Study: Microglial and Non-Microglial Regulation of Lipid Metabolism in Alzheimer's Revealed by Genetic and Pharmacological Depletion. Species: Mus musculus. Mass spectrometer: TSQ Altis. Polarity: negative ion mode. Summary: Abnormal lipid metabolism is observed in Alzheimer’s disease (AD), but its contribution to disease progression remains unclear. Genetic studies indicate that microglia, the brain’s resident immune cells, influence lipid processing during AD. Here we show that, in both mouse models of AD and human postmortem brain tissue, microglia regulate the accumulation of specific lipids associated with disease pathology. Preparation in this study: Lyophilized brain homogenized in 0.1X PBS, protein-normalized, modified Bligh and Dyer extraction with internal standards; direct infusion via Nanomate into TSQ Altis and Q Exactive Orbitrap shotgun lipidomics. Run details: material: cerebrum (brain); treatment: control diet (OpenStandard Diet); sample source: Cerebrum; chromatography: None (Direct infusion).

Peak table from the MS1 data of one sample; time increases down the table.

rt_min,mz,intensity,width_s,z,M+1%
0.37,878.0,7.4e4,9,-,-
0.37,684.0,7.0e4,8,-,-
0.37,799.3,6.7e4,7,-,-
0.37,789.9,5.1e4,4,-,-
0.37,940.1,4.9e4,8,-,-
0.38,844.2,1.0e5,6,-,-
0.38,818.5,9.9e4,10,-,-
0.38,723.2,8.3e4,5,-,-
0.38,624.6,8.2e4,6,-,-
0.38,884.1,7.4e4,5,-,-
0.38,801.8,7.4e4,5,-,-
0.38,963.5,6.8e4,7,-,-
0.38,571.6,6.5e4,7,-,-
0.38,841.2,6.0e4,5,-,-
0.38,594.1,5.8e4,7,-,-
0.38,731.5,5.5e4,5,-,-
0.38,980.9,5.2e4,9,-,-
0.38,896.1,5.0e4,5,-,-
0.38,509.9,4.7e4,7,-,-
0.38,952.3,4.2e4,7,-,-
0.38,925.5,3.9e4,11,-,-
0.38,680.4,1.1e5,7,-,-
0.38,804.7,1.1e5,9,-,-
0.38,651.1,9.2e4,5,-,-
0.38,593.6,8.5e4,15,-,-
0.38,954.8,6.6e4,3,1,93
0.38,704.5,6.4e4,7,-,-
0.38,925.1,5.9e4,3,-,-
0.38,933.8,5.8e4,2,-,-
0.38,988.8,5.2e4,2,-,-
0.38,941.4,5.1e4,5,-,-
0.39,684.8,1.1e5,3,-,-
0.39,759.0,9.8e4,7,-,-
0.39,575.6,8.3e4,15,-,-
0.39,674.5,8.3e4,3,-,-
0.39,642.1,6.4e4,5,-,-
0.39,632.8,6.2e4,8,-,-
0.39,982.4,6.0e4,6,-,-
0.39,987.2,5.4e4,3,1,86
0.39,920.2,5.1e4,7,-,-
0.39,984.9,4.8e4,4,-,-
0.39,964.8,4.1e4,5,-,-
0.39,948.1,3.4e4,3,-,-
0.40,751.6,1.8e5,5,-,-
0.40,816.4,1.3e5,7,-,-
0.40,701.8,1.1e5,5,-,-
0.40,860.4,9.7e4,17,-,-
0.40,815.4,6.8e4,5,-,-
0.40,916.6,6.7e4,3,-,-
0.40,943.9,6.5e4,5,-,-
0.40,672.2,5.7e4,4,-,-
0.40,911.4,5.7e4,3,-,-
0.40,977.1,3.5e4,2,-,-
0.40,950.9,2.7e4,4,-,-
0.41,701.0,1.3e5,4,-,-
0.41,730.5,1.1e5,14,-,-
0.41,887.9,8.8e4,4,-,-
0.41,736.0,7.1e4,4,-,-
0.41,901.6,7.1e4,4,-,-
0.41,899.8,7.1e4,3,-,-
0.41,725.4,6.9e4,8,-,-
0.41,902.5,6.8e4,5,-,-
0.41,931.8,6.8e4,3,-,-
0.41,908.5,6.7e4,3,-,-
0.41,990.7,6.4e4,9,-,-
0.41,635.0,6.2e4,7,-,-
0.41,911.0,5.7e4,7,-,-
0.41,897.2,5.1e4,8,-,-
0.41,974.6,5.0e4,7,-,-
0.41,993.6,3.6e4,3,-,-
0.41,979.1,3.1e4,5,-,-
0.42,519.7,9.6e4,4,-,-
0.42,668.5,7.6e4,7,-,-
0.42,585.5,7.4e4,9,-,-
0.42,621.6,7.0e4,5,-,-
0.42,907.2,6.7e4,5,-,-
0.42,662.9,6.4e4,8,-,-
0.42,631.3,5.0e4,7,-,-
0.42,938.6,4.0e4,5,-,-
0.43,584.8,1.2e5,3,-,-
0.43,839.4,1.0e5,4,-,-
0.43,754.1,6.8e4,4,-,-
0.43,663.8,6.5e4,5,-,-
0.43,979.9,6.3e4,2,-,-
0.43,938.2,4.7e4,8,-,-
0.43,966.4,4.4e4,4,-,-
0.43,900.3,4.0e4,6,-,-
0.43,948.6,3.1e4,5,-,-
0.43,695.1,1.1e5,3,-,-
0.43,868.7,8.6e4,3,-,-
0.43,721.4,8.6e4,5,-,-
0.43,615.1,8.1e4,6,1,49
0.43,921.5,8.1e4,5,-,-
0.43,936.7,7.8e4,4,-,-
0.43,959.6,6.9e4,7,-,-
0.43,606.5,5.6e4,6,-,-
0.43,972.1,5.5e4,4,-,-
0.44,681.9,7.3e4,4,-,-
0.44,903.2,7.0e4,3,-,-
0.44,517.9,5.7e4,5,-,-
0.44,927.2,5.7e4,3,-,-
0.44,758.1,5.2e4,4,-,-
0.44,609.9,4.9e4,11,-,-
0.44,993.1,2.7e4,2,-,-
0.45,699.0,1.0e5,5,-,-
0.45,618.2,8.3e4,4,-,-
0.45,829.5,7.3e4,9,-,-
0.45,997.5,5.5e4,4,-,-
0.45,986.8,4.5e4,4,-,-
0.46,905.0,5.9e4,4,-,-
0.46,981.9,5.5e4,3,-,-
0.46,996.6,5.1e4,5,-,-
0.48,958.0,6.3e4,4,-,-
0.49,924.6,4.3e4,5,-,-
